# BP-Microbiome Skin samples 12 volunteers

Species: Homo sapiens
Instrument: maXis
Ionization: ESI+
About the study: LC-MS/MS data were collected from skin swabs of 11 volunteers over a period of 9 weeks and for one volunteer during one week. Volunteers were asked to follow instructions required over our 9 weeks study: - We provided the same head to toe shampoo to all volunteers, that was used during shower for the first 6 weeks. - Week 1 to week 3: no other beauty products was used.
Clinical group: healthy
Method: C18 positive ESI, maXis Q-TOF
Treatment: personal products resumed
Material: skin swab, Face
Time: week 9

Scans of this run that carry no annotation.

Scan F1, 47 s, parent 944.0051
[228.1026 95] [229.1276 56] [256.0964 9] [409.9043 58] [428.4135 73] [436.2837 61] [504.1379 41] [560.9296 77] [594.0274 66] [595.8797 9] [606.1923 86] [619.7665 62] [619.8012 44] [642.0861 100] [762.8256 9] [781.9135 44] [823.1907 33] [833.6443 80] [838.7548 70] [851.9156 39] [865.9157 38] [868.5091 50] [892.9390 41] [900.0399 48] [903.0602 72] [911.8994 67]

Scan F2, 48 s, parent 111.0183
[88.0199 100] [96.0081 58] [97.0287 84] [99.0133 78]

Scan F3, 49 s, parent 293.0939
[86.0649 60] [132.0638 32] [133.8383 10] [138.8918 5] [160.0616 100] [210.0681 45] [242.1310 22] [252.9713 31] [264.0134 66]

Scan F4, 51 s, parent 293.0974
[123.0576 41] [132.0665 51] [132.1008 27] [148.0657 24] [160.0580 100] [160.0830 37] [175.9492 45] [180.1963 18] [201.9793 26] [225.1124 28] [242.8805 39] [246.8935 4] [247.9911 29] [251.0088 40] [256.1147 35] [264.9060 16] [276.1169 33] [276.9798 8] [277.2445 11] [277.7578 8] [278.2384 7]

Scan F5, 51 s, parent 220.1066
[76.0920 50] [86.0945 39] [95.0618 62] [105.0327 48] [132.1031 46] [132.1351 47] [136.9356 42] [154.8792 7] [158.0659 100] [161.1816 60] [173.1223 50] [175.0801 39] [176.1147 63] [176.1520 67] [176.9844 19] [192.0190 67] [201.1157 29] [201.1806 93]

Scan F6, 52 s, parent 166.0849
[118.8839 37] [120.0779 32] [121.0779 75] [130.9610 29] [131.0486 35] [148.0755 25] [166.0809 100]

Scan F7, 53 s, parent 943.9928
[158.9608 32] [264.7282 4] [355.9797 21] [411.7729 26] [412.8466 4] [447.7551 26] [523.9673 10] [565.9394 25] [593.8611 15] [601.4084 4] [641.8980 26] [649.7792 28] [653.8699 18] [656.7758 38] [704.1503 42] [790.1099 29] [791.9550 18] [807.7646 36] [809.7546 24] [812.7046 23] [815.5974 27] [820.1741 23] [850.9098 20] [862.0860 28] [878.0354 25] [878.9310 30] [901.7321 38] [903.9243 26] [919.0125 4] [920.6584 32] [941.2079 24] [943.9833 100]

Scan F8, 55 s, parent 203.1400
[110.0274 62] [116.9798 44] [117.9752 47] [120.0725 45] [122.0454 21] [132.0940 48] [135.0048 100] [140.0001 41] [160.0580 57] [161.9625 57] [181.9566 74] [187.1199 24]

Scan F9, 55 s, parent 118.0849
[105.0145 31] [118.0829 100]

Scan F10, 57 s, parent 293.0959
[118.0809 100] [131.9729 93] [132.0756 77] [159.0910 52] [160.0582 95] [182.1576 71] [210.8932 64] [233.1313 77] [236.8185 11] [275.0938 100]

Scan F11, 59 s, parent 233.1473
[95.0580 49] [99.0254 54] [132.0986 90] [133.0531 100] [159.0786 34] [163.0776 65] [167.1416 79] [180.1884 18] [193.1088 68] [204.1295 9] [206.0312 87] [214.1246 56] [214.9836 75] [216.1978 41] [223.1037 99]

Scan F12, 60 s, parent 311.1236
[111.0410 42] [132.0780 47] [136.0773 65] [147.0397 67] [149.0495 60] [157.8599 61] [165.0637 90] [181.0540 100] [182.0746 53] [184.9831 57] [203.0828 57] [213.0989 35] [217.8085 8] [218.1196 29] [219.0483 63] [248.9972 23] [250.9553 62] [251.8537 51] [266.1533 58] [271.2498 58] [288.9915 56]

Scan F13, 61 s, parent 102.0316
[79.0163 55] [87.8726 56] [88.0220 67] [97.0257 100]

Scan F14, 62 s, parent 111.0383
[74.9758 51] [79.0261 57] [86.9989 47] [97.0275 38] [99.0148 100]

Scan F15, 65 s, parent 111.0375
[87.0055 100] [88.0203 42] [96.0051 51] [97.0236 61] [99.0106 95] [99.9035 57] [100.0347 69] [105.0081 50] [106.0087 76]

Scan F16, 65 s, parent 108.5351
[76.3696 87] [86.9969 68] [90.9457 46] [96.0040 55] [98.5076 100] [98.7346 15]

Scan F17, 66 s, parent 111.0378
[87.0007 100] [88.0214 46] [99.0098 43] [99.1024 21] [108.0176 42]

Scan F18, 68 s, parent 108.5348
[86.9990 11] [97.5120 50] [98.5105 100] [106.5028 47] [106.6650 13]

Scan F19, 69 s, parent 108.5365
[95.0075 77] [96.0100 52] [98.0170 100]

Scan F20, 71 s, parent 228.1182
[84.0373 82] [95.0869 87] [116.0741 40] [119.0898 61] [124.0852 77] [127.0770 68] [135.1155 68] [141.9686 57] [142.0373 16] [149.0567 47] [181.1234 58] [183.1151 100] [205.0222 53] [208.9490 53] [209.1962 18] [210.9336 80] [211.1057 47] [218.1429 22]

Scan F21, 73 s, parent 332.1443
[149.0573 100] [215.1407 22] [228.1137 25] [267.0748 29] [269.8695 4] [282.8832 25] [288.9809 18] [302.0482 35] [303.0891 31] [314.1770 23] [314.2440 37] [316.1604 29]

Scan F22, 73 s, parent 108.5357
[77.9974 75] [86.0059 100] [87.0007 71] [90.9497 64]

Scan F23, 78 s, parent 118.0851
[102.0534 14] [118.0868 100]

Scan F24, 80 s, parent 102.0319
[83.0490 93] [84.9585 21] [85.0263 100] [88.0163 93] [97.0238 96]

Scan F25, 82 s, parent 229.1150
[82.0446 32] [86.0988 38] [106.9422 25] [116.0719 24] [118.0834 27] [118.8707 14] [138.0802 35] [141.0888 29] [156.8523 17] [169.0384 23] [182.9903 20] [183.1118 62] [184.1188 25] [211.0404 20] [213.1220 47] [227.0941 24] [229.1174 100]

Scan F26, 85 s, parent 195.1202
[89.0580 95] [107.0409 73] [132.1054 100] [143.0461 70] [151.0878 80] [159.0560 59] [173.9587 61] [177.9749 59] [179.1171 24]

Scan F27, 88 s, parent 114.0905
[78.7613 2] [85.0591 14] [97.8124 15] [114.0883 100]

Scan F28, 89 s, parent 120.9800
[84.9559 82] [88.0244 100] [106.9072 27]

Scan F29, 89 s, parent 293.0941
[88.0366 28] [97.0628 20] [130.8721 27] [132.0597 49] [160.0558 100] [160.0780 11] [194.9890 25] [232.1065 33] [248.2918 3] [277.1154 34] [282.2285 21]

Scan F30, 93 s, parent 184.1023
[88.9305 24] [97.9678 17] [107.9478 24] [113.9646 44] [133.0232 18] [136.8612 23] [141.9566 56] [142.9581 29] [143.9605 29] [143.9987 25] [153.0514 23] [155.0772 40] [156.1335 37] [158.1122 4] [159.9700 100] [160.9722 33] [166.9925 22] [177.9855 30] [184.1027 23]

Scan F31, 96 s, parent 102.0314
[79.0125 50] [88.0239 63] [97.0286 57] [98.2139 25] [99.5315 100]

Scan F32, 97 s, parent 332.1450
[105.0417 44] [149.0568 100] [168.0732 37] [195.1418 29] [266.9127 36] [288.9475 16] [290.9413 50] [292.9555 42] [293.6943 20] [314.1709 28] [315.2989 15] [330.1002 19]

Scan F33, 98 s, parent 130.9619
[88.0255 100] [108.8876 24] [110.0232 90] [113.9656 81] [114.1036 57]

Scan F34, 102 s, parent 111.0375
[79.0191 69] [88.0199 100] [99.0116 83]

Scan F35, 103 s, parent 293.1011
[114.0484 42] [123.0335 41] [160.0644 30] [161.0631 42] [175.0276 47] [178.8939 30] [181.0915 32] [189.8930 5] [200.1107 12] [214.9108 44] [221.0301 47] [235.0874 27] [246.1478 46] [247.1049 60] [248.0885 10] [249.1260 47] [251.1665 28] [277.1091 31] [290.7550 30] [293.0996 100]

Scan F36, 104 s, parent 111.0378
[79.0137 30] [87.0007 100] [88.0068 32] [88.0217 35] [97.0260 34] [99.0174 34]

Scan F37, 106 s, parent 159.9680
[84.9565 27] [99.0432 25] [99.0847 37] [100.9376 29] [103.0739 22] [113.9636 75] [114.0908 18] [117.9580 22] [118.9337 20] [130.9609 27] [137.0427 21] [141.9585 100] [143.9940 8] [146.0697 30] [148.9670 24] [159.9656 46]

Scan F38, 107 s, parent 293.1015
[86.0946 54] [107.0656 76] [132.1032 53] [160.0648 96] [165.0535 43] [165.0970 61] [182.0834 100] [203.1083 74] [212.9597 46] [230.0005 33] [247.0937 35] [251.0341 58] [251.1034 47] [266.0236 48] [271.8755 65] [272.0624 49] [275.1930 75] [277.0958 63] [291.2093 45]

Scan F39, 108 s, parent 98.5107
[79.0138 55] [88.0217 42] [90.5236 44] [96.0198 54] [98.5088 100]

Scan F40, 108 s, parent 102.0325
[79.0138 49] [88.0207 100]
